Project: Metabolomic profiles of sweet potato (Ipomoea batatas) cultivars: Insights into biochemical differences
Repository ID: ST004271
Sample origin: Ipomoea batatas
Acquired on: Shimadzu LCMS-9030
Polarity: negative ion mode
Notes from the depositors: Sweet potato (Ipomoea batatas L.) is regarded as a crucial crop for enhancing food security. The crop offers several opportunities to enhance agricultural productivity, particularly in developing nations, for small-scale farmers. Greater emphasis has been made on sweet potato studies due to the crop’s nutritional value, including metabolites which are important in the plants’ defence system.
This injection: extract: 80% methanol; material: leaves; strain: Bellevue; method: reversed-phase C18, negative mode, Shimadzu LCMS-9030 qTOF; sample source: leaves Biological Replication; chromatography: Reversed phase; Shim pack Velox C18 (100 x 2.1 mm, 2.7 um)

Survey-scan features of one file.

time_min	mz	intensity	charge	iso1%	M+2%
2.35	208.0543	1.2e3	-	-	-
2.35	491.1410	1.1e3	-	-	-
2.38	367.0652	2.7e3	-	-	-
2.40	137.0240	2.2e3	-	-	-
2.41	399.0403	1.2e3	-	-	-
2.42	327.0723	1.1e3	-	-	-
2.43	527.1410	1.2e3	-	-	-
2.43	545.1522	1.1e3	-	-	-
2.46	705.1693	1.3e3	-	-	-
2.47	329.0881	1.0e3	-	-	-
2.48	365.0638	1.2e3	-	-	-
2.50	153.0190	1.2e3	-	-	-
2.50	342.0888	2.3e3	-	-	-
2.50	501.0811	1.2e3	-	-	-
2.50	303.0515	1.1e3	-	-	-
2.51	332.0589	1.0e3	-	-	-
2.51	176.0644	1.0e3	-	-	-
2.51	373.1128	1.0e3	-	-	-
2.51	466.1083	1.5e3	-	-	-
2.53	679.2109	1.1e3	-	-	-
2.53	641.1570	1.9e3	-	-	-
2.57	126.9046	1.2e3	-	-	-
2.59	399.0941	1.4e3	-	-	-
2.62	481.1363	1.0e3	-	-	-
2.66	517.1552	1.0e3	-	-	-
2.69	385.1138	9.5e2	-	-	-
2.70	418.1078	1.9e3	-	-	-
2.71	451.1253	1.9e3	-	-	-
2.75	401.0622	9.4e2	-	-	-
2.77	325.0932	2.8e3	1	23	-
2.77	411.0912	2.8e3	-	-	-
2.79	344.1071	3.1e3	-	-	-
2.79	566.1373	1.2e3	-	-	-
2.80	353.1461	1.2e3	-	-	-
2.80	803.2262	1.9e3	-	-	-
2.83	384.1023	1.3e3	-	-	-
2.83	486.1346	9.9e2	-	-	-
2.84	485.1308	3.5e3	-	-	-
2.84	409.0758	2.4e3	-	-	-
2.85	804.2297	1.0e3	-	-	-
2.86	571.1283	2.0e3	-	-	-
2.86	247.0222	9.7e2	-	-	-
2.86	369.0291	1.9e3	-	-	-
2.87	525.1233	1.7e3	-	-	-
2.87	601.1125	1.1e3	-	-	-
2.88	353.1983	1.7e3	-	-	-
2.88	136.0481	1.1e3	-	-	-
2.88	515.1415	3.7e3	1	29	-
2.88	411.0472	1.9e3	-	-	-
2.88	411.9891	1.4e3	-	-	-
2.88	359.0773	1.2e3	-	-	-
2.88	443.0576	1.1e3	-	-	-
2.89	586.0427	2.4e3	-	-	-
2.89	697.1971	1.5e3	1	37	-
2.90	879.2186	1.6e3	1	35	-
2.90	437.0428	1.0e3	-	-	-
2.90	696.1881	1.7e3	-	-	-
2.90	376.0737	1.5e3	-	-	-
2.91	717.1663	1.8e3	-	-	-
2.92	751.1487	1.1e3	-	-	-
2.92	391.0445	9.6e2	-	-	-
2.93	353.2221	2.1e3	-	-	-
2.93	353.6562	1.5e3	-	-	-
2.94	473.0401	1.5e3	-	-	-
2.94	135.0094	1.1e3	-	-	-
2.94	708.1330	1.0e3	2	104	-
2.94	708.9349	2.2e3	-	-	-
2.95	191.1359	1.6e3	-	-	-
2.95	707.6794	9.4e2	-	-	-
2.95	708.5882	1.1e3	-	-	-
2.95	710.1181	9.7e2	-	-	-
2.96	709.0257	1.1e3	-	-	-
2.96	353.8550	1.0e3	-	-	-
2.96	708.4875	1.8e3	-	-	-
2.96	707.6651	1.1e3	-	-	-
2.96	707.8069	1.6e3	-	-	-
2.96	353.6956	1.2e3	-	-	-
2.97	353.5989	2.1e3	-	-	-
2.97	707.8443	1.5e3	-	-	-
2.97	353.6220	1.2e3	-	-	-
2.97	707.6388	1.3e3	-	-	-
2.97	709.0419	2.2e3	-	-	-
2.97	353.7242	2.1e3	-	-	-
2.97	708.1213	1.1e3	3	151	-
2.97	389.0647	1.0e3	-	-	-
2.98	745.1386	3.1e3	-	-	-
2.98	707.5508	1.4e3	-	-	-
2.98	709.3000	1.2e3	-	-	-
2.98	709.3426	1.1e3	-	-	-
2.98	707.7044	1.0e3	-	-	-
2.98	353.3630	1.8e3	-	-	-
2.98	707.8210	1.3e3	-	-	-
2.98	729.3441	1.2e3	-	-	-
2.98	730.3243	9.7e2	-	-	-
2.99	708.5270	2.1e3	1	49	-
2.99	708.3194	3.2e3	-	-	-
2.99	533.1310	1.5e3	-	-	-
3.00	531.1151	1.3e3	-	-	-
3.00	709.0873	1.8e3	-	-	-
3.00	707.6871	1.4e3	-	-	-
3.01	708.3292	2.9e3	-	-	-
3.01	708.0095	1.9e3	2	94	-
3.01	707.5195	1.7e3	-	-	-
3.01	723.1258	1.4e3	-	-	-
3.02	707.6418	1.3e3	-	-	-
3.02	746.1412	1.3e3	-	-	-
3.02	710.0870	9.8e2	-	-	-
3.02	353.9674	9.7e2	-	-	-
3.02	709.0537	2.1e3	-	-	-
3.02	191.1492	1.0e3	-	-	-
3.03	353.5982	2.3e3	-	-	-
3.03	353.6567	2.2e3	-	-	-
3.03	708.3891	3.0e3	-	-	-
3.03	353.2775	1.1e3	-	-	-
3.04	708.0622	1.3e3	-	-	-
3.04	354.7682	1.1e3	-	-	-
3.04	859.2441	3.2e3	-	-	-
3.04	707.9020	2.5e3	-	-	-
3.04	707.8404	2.0e3	-	-	-
3.04	710.1126	1.3e3	-	-	-
3.05	435.0704	3.2e3	-	-	-
3.05	708.6122	1.7e3	-	-	-
3.05	710.0610	1.1e3	-	-	-
3.05	443.0839	1.8e3	-	-	-
3.05	860.2464	9.8e2	-	-	-
3.06	729.3419	1.6e3	-	-	-
3.06	707.9598	3.0e3	-	-	-
3.06	353.8332	1.8e3	-	-	-
3.07	191.1386	2.3e3	-	-	-
3.07	746.1418	1.4e3	-	-	-
3.07	707.8536	2.0e3	-	-	-
3.07	708.1357	2.0e3	-	-	-
3.07	353.7199	1.9e3	-	-	-
3.08	353.6569	1.9e3	-	-	-
3.08	729.3276	1.6e3	-	-	-
3.08	709.7409	1.2e3	-	-	-
3.08	354.8130	9.7e2	-	-	-
3.08	708.9576	3.0e3	-	-	-
3.09	353.6000	2.2e3	-	-	-
3.09	352.9675	1.2e3	-	-	-
3.09	708.3108	2.8e3	-	-	-
3.10	353.8977	1.2e3	-	-	-
3.10	353.7456	1.8e3	-	-	-
3.10	715.1705	9.9e2	-	-	-
3.10	707.9868	2.0e3	-	-	-
3.10	709.5564	1.7e3	-	-	-
3.10	354.8669	1.0e3	-	-	-
3.11	710.5989	1.1e3	-	-	-
3.11	707.4913	1.3e3	-	-	-
3.12	708.5201	1.7e3	-	-	-
3.12	710.2817	1.1e3	-	-	-
3.12	723.1784	1.0e3	-	-	-
3.12	709.3280	2.8e3	-	-	-
3.12	709.4930	2.2e3	-	-	-
3.12	354.0326	1.5e3	-	-	-
3.12	710.1302	1.2e3	-	-	-
3.12	355.2306	1.1e3	-	-	-
3.12	354.7695	1.1e3	-	-	-
3.13	354.3662	1.7e3	-	-	-
3.13	710.0879	1.6e3	-	-	-
3.13	354.0525	1.3e3	-	-	-
3.13	353.6380	2.5e3	-	-	-
3.13	353.5780	2.5e3	-	-	-
3.13	708.7687	2.4e3	-	-	-
3.13	708.5517	2.1e3	-	-	-
3.13	857.3963	1.1e3	-	-	-
3.13	353.5099	2.4e3	-	-	-
3.13	353.6998	2.3e3	-	-	-
3.13	354.3449	1.8e3	-	-	-
3.13	708.6780	1.6e3	-	-	-
3.13	709.4517	1.5e3	-	-	-
3.13	709.9073	1.4e3	1	39	-
3.13	709.6252	1.3e3	-	-	-
3.13	707.8227	1.2e3	-	-	-
3.14	708.0210	3.4e3	-	-	-
3.14	452.0627	2.8e3	-	-	-
3.14	708.9351	2.2e3	-	-	-
3.14	353.3047	1.7e3	-	-	-
3.14	353.4430	1.2e3	-	-	-
3.14	709.6995	1.1e3	-	-	-
3.14	354.3256	1.7e3	-	-	-
3.14	354.4106	1.7e3	-	-	-
3.14	709.9941	1.6e3	-	-	-
3.14	707.6854	1.5e3	-	-	-
3.14	707.4305	1.4e3	-	-	-
3.14	354.7201	1.3e3	-	-	-
3.15	708.3946	4.0e3	-	-	-
3.15	706.1733	2.9e3	-	-	-
3.15	708.8043	2.8e3	-	-	-
3.15	710.7316	1.0e3	-	-	-
3.15	353.3307	2.5e3	-	-	-
3.15	353.7655	2.0e3	-	-	-
3.15	354.4330	1.8e3	-	-	-
3.15	708.0800	2.4e3	2	69	-
3.15	708.8664	2.3e3	2	117	-
3.15	353.3663	1.9e3	-	-	-
3.15	710.1237	1.5e3	-	-	-
3.15	709.6627	1.3e3	-	-	-
3.16	709.0253	3.4e3	3	81	-
3.16	356.0981	3.2e3	1	16	-
3.16	353.7229	2.4e3	-	-	-
3.16	707.6689	2.0e3	-	-	-
3.16	453.0582	1.2e3	-	-	-
3.16	354.8401	1.1e3	-	-	-
3.16	710.6860	9.8e2	-	-	-
3.16	708.8351	2.0e3	-	-	-
3.16	353.5262	1.7e3	-	-	-
3.16	708.6446	1.6e3	-	-	-
3.16	354.3897	1.5e3	3	84	-
3.16	353.8551	1.4e3	-	-	-
3.16	709.0542	3.8e3	-	-	-
3.16	707.8063	2.9e3	-	-	-
3.16	708.9027	2.7e3	-	-	-
3.16	353.4851	2.4e3	-	-	-
3.16	709.8119	1.3e3	2	78	-
3.16	354.7473	1.3e3	-	-	-
3.16	709.9560	1.3e3	-	-	-
3.17	709.0874	2.6e3	-	-	-
3.17	353.5969	2.5e3	-	-	-
3.17	707.6475	1.8e3	-	-	-
3.17	707.9393	1.7e3	-	-	-
3.17	708.7366	1.2e3	-	-	-
3.17	711.1947	2.6e3	-	-	-
3.17	707.4159	2.3e3	3	93	-
3.17	707.7105	2.1e3	3	126	-
3.17	353.6788	1.6e3	-	-	-
3.18	708.9479	3.6e3	-	-	-
3.18	709.1222	3.0e3	-	-	-
3.18	707.9918	2.6e3	2	92	-
3.18	721.1639	1.9e3	-	-	-
3.18	353.8137	1.2e3	-	-	-
3.18	178.9948	1.1e3	-	-	-
3.18	707.7797	2.3e3	-	-	-
3.18	707.6122	2.2e3	-	-	-
3.18	353.2887	1.1e3	-	-	-
3.18	709.8730	9.4e2	2	105	-
3.18	707.5289	2.1e3	-	-	-
3.18	367.0672	2.0e3	-	-	-
3.18	709.4076	1.5e3	-	-	-
3.18	710.6050	1.1e3	-	-	-
3.18	465.0767	1.0e3	-	-	-
3.19	708.9918	2.9e3	3	104	-
3.19	353.6221	2.3e3	-	-	-
3.19	354.3021	1.9e3	3	52	-
3.19	762.1041	1.7e3	-	-	-
3.19	709.5897	1.6e3	-	-	-
3.19	351.0726	3.0e3	-	-	-
3.19	708.4584	2.5e3	-	-	-
3.19	707.8768	2.4e3	-	-	-
3.19	707.9031	2.3e3	-	-	-
3.19	353.4582	2.0e3	-	-	-
3.19	707.5559	2.0e3	-	-	-
3.19	354.1862	1.4e3	-	-	-
3.19	353.4295	1.2e3	-	-	-
3.19	709.5395	1.9e3	-	-	-
3.19	353.6632	1.6e3	-	-	-
3.19	354.4578	1.5e3	-	-	-
3.20	354.2084	2.8e3	-	-	-
3.20	325.0932	2.1e3	-	-	-
3.20	353.4158	1.5e3	-	-	-
3.20	353.5392	1.3e3	-	-	-
3.20	193.0606	1.0e3	-	-	-
3.20	709.7377	9.9e2	-	-	-
3.20	708.1446	2.7e3	-	-	-
3.20	707.8445	3.3e3	-	-	-
3.20	727.1714	1.8e3	-	-	-
3.20	707.4694	1.2e3	-	-	-
3.20	354.5879	9.9e2	-	-	-
3.21	709.0284	3.1e3	1	44	-
3.21	353.2623	1.5e3	-	-	-
3.21	354.4839	1.4e3	-	-	-
3.21	708.4280	2.0e3	-	-	-
3.21	709.5596	1.3e3	-	-	-
3.22	729.3202	2.7e3	-	-	-
3.22	353.7878	2.5e3	-	-	-
3.22	354.5405	1.2e3	-	-	-
3.22	707.8224	1.1e3	-	-	-
3.22	353.6572	2.5e3	3	65	-
3.22	708.3081	2.5e3	-	-	-
3.22	710.1387	1.7e3	-	-	-
3.22	354.7888	1.5e3	-	-	-
3.22	708.7063	1.4e3	-	-	-
3.22	354.6599	1.3e3	-	-	-
3.22	178.9911	1.1e3	-	-	-
3.22	658.1575	3.6e3	-	-	-
3.22	708.9594	2.5e3	-	-	-
3.22	354.6901	1.2e3	3	39	-
3.23	355.2054	1.3e3	-	-	-
3.23	707.5827	1.3e3	-	-	-
3.23	353.3901	2.4e3	-	-	-
3.23	354.5137	1.5e3	-	-	-
3.23	707.4907	1.5e3	-	-	-
3.23	353.8551	1.6e3	-	-	-
3.23	353.8139	1.0e3	-	-	-
3.24	191.1385	2.1e3	-	-	-
3.24	729.3065	1.7e3	-	-	-
3.24	353.6221	1.5e3	-	-	-
3.24	353.3661	1.5e3	-	-	-
3.24	353.5540	2.5e3	-	-	-
3.25	353.7251	2.1e3	-	-	-
3.25	352.0771	1.3e3	-	-	-
3.25	709.3236	2.4e3	-	-	-
3.25	353.3049	1.6e3	-	-	-
3.25	709.3365	1.7e3	-	-	-
3.26	708.3195	3.5e3	-	-	-
3.26	354.0543	1.3e3	-	-	-
3.26	708.4431	1.1e3	-	-	-
3.27	659.1617	1.5e3	-	-	-
3.27	353.7605	1.4e3	-	-	-
3.27	452.0056	1.3e3	-	-	-
3.27	353.0132	3.2e3	-	-	-
3.27	709.1165	1.4e3	-	-	-
3.28	708.4740	2.7e3	-	-	-
3.28	707.4593	2.2e3	-	-	-
3.28	707.9216	1.7e3	-	-	-
3.29	709.0925	1.7e3	-	-	-
3.29	708.5111	1.3e3	-	-	-
3.29	707.8874	1.6e3	-	-	-
3.29	707.5987	1.4e3	2	112	-
3.29	708.0209	1.4e3	-	-	-
3.29	707.8283	1.4e3	-	-	-
3.30	191.1364	1.3e3	-	-	-
3.30	707.4734	1.4e3	3	64	-
3.31	422.0795	2.2e3	-	-	-
3.31	367.1042	2.0e3	-	-	-
3.31	709.3341	1.2e3	-	-	-
3.31	707.8607	1.5e3	-	-	-
3.31	353.6780	1.3e3	-	-	-
3.31	353.6080	1.1e3	-	-	-
3.31	453.0129	1.1e3	-	-	-
3.32	353.4053	1.7e3	-	-	-
3.32	708.3717	1.6e3	-	-	-
3.33	353.2206	3.6e3	-	-	-
3.33	835.2315	1.2e3	-	-	-
3.33	487.1051	1.0e3	-	-	-
3.33	353.8412	1.1e3	-	-	-
3.33	539.1197	1.0e3	-	-	-
3.33	437.0428	9.9e2	-	-	-
3.33	353.5230	1.3e3	-	-	-
3.33	833.2013	1.2e3	-	-	-
3.34	411.0470	1.7e3	-	-	-
3.34	443.0583	1.4e3	-	-	-
3.34	353.8696	9.8e2	-	-	-
3.34	933.2544	9.7e2	-	-	-
3.34	819.2288	2.8e3	1	50	-
3.34	376.0739	1.6e3	-	-	-
3.34	753.1941	1.2e3	-	-	-
3.34	353.4846	1.1e3	-	-	-
3.35	728.1537	3.2e3	-	-	-
3.35	842.2091	1.8e3	1	47	-
3.35	481.1361	1.3e3	-	-	-
3.35	527.1415	1.3e3	-	-	-
3.35	708.3224	9.8e2	-	-	-
3.35	708.3569	1.2e3	-	-	-
3.36	612.1628	1.6e3	-	-	-
3.36	757.1649	1.3e3	1	54	-
3.36	554.1189	3.1e3	2	65	-
3.36	841.2062	4.2e3	-	-	-
3.36	707.3262	1.5e3	-	-	-
3.36	519.1137	1.1e3	-	-	-
3.37	806.2122	3.0e3	1	42	-
3.38	413.1667	1.9e3	-	-	-
3.38	467.1591	3.4e3	-	-	-
3.38	465.1052	1.4e3	-	-	-
3.39	863.1860	2.8e3	1	60	-
3.39	369.0294	9.7e2	-	-	-
3.39	863.2291	1.2e3	-	-	-
3.39	509.1309	4.0e3	1	26	-
3.39	157.0504	1.3e3	-	-	-
3.40	609.1471	1.6e3	1	48	-
3.40	319.0828	2.8e3	1	25	-
3.40	627.1552	1.9e3	-	-	-
3.40	411.1282	1.1e3	-	-	-
3.40	293.1242	9.5e2	-	-	-
3.40	427.0887	2.2e3	1	29	-
3.41	459.1519	1.5e3	-	-	-
3.41	928.2047	1.1e3	-	-	-
3.41	409.0762	1.7e3	-	-	-
3.41	329.0910	2.5e3	-	-	-
3.41	873.1964	1.1e3	-	-	-
3.41	594.1412	1.1e3	-	-	-
3.42	385.1147	4.1e3	-	-	-
3.42	515.1405	2.3e3	1	30	-
3.42	705.1000	2.0e3	-	-	-
3.42	927.2027	1.9e3	-	-	-
3.42	817.2200	1.3e3	-	-	-
3.43	337.0930	2.6e3	-	-	-
3.43	691.1892	1.3e3	-	-	-
3.43	651.6600	9.8e2	-	-	-
3.44	841.2409	3.3e3	1	43	-
3.44	750.1456	1.0e3	-	-	-
3.44	383.0082	2.4e3	-	-	-
3.44	383.0993	1.3e3	-	-	-
3.44	945.1984	2.6e3	-	-	-
3.44	523.1216	1.6e3	-	-	-
3.44	643.1651	1.5e3	-	-	-
3.44	683.1837	1.3e3	-	-	-
3.44	449.2039	9.5e2	-	-	-
3.45	377.0553	2.8e3	-	-	-
3.45	357.0596	2.3e3	1	23	-
